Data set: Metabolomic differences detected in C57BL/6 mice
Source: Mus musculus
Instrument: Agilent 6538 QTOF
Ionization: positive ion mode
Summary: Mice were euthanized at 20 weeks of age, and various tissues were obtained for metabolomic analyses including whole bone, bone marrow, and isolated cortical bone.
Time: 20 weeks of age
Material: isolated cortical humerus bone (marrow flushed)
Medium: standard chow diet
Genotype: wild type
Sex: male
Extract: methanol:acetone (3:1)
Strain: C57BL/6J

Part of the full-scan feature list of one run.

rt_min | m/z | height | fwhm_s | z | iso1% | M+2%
2.66 | 476.292 | 2.1e5 | 25 | 2 | 52 | -
2.66 | 108.077 | 2.9e4 | 120 | - | - | -
2.66 | 242.922 | 2.3e4 | 14 | - | - | -
2.68 | 409.178 | 4.3e5 | 12 | 1 | 17 | 9
2.68 | 484.279 | 1.7e5 | 11 | 2 | 51 | -
2.68 | 945.565 | 6.1e4 | 11 | 1 | 48 | -
2.68 | 206.170 | 5.7e4 | 12 | 1 | 12 | -
2.68 | 250.196 | 5.7e4 | 10 | 1 | 14 | -
2.68 | 492.264 | 4.7e4 | 10 | 2 | 48 | -
2.68 | 473.813 | 3.9e4 | 15 | 2 | 49 | -
2.68 | 481.795 | 1.6e4 | 10 | 2 | 58 | -
2.70 | 181.007 | 3.0e4 | 15 | 1 | 9 | -
2.70 | 388.249 | 2.9e4 | 15 | 1 | 22 | -
2.70 | 313.048 | 1.3e4 | 18 | 1 | 21 | -
2.70 | 202.987 | 1.1e4 | 12 | - | - | -
2.70 | 294.221 | 1.0e4 | 10 | - | - | -
2.70 | 222.164 | 9.9e3 | 10 | - | - | -
2.73 | 316.206 | 1.6e4 | 10 | 1 | 17 | -
2.75 | 316.200 | 1.1e4 | 11 | - | - | -
2.77 | 562.351 | 8.8e3 | 11 | 2 | 75 | -
2.80 | 537.293 | 6.2e4 | 14 | 2 | 54 | -
2.80 | 529.310 | 3.8e4 | 26 | - | - | -
2.80 | 545.287 | 2.6e4 | 8 | 2 | 62 | -
2.80 | 567.294 | 1.8e4 | 10 | 2 | 54 | -
2.80 | 538.778 | 1.7e4 | 12 | 2 | 65 | -
2.80 | 196.977 | 1.5e4 | 8 | - | - | -
2.80 | 526.833 | 1.5e4 | 11 | 2 | 65 | -
2.80 | 548.842 | 1.2e4 | 23 | - | - | -
2.80 | 132.075 | 1.0e4 | 16 | - | - | -
2.80 | 534.821 | 9.3e3 | 11 | 2 | 67 | -
2.80 | 329.018 | 9.3e3 | 16 | - | - | -
2.82 | 530.287 | 7.0e4 | 18 | 2 | 59 | -
2.82 | 514.272 | 6.1e4 | 19 | 2 | 56 | -
2.82 | 139.910 | 3.4e4 | 20 | - | - | -
2.82 | 140.103 | 1.4e4 | 15 | - | - | -
2.82 | 527.815 | 1.4e4 | 11 | - | - | -
2.82 | 541.833 | 1.0e4 | 23 | - | - | -
2.84 | 453.201 | 4.5e5 | 12 | 1 | 20 | 10
2.84 | 137.041 | 1.0e5 | 20 | - | - | -
2.84 | 432.274 | 4.6e4 | 12 | 1 | 22 | 4
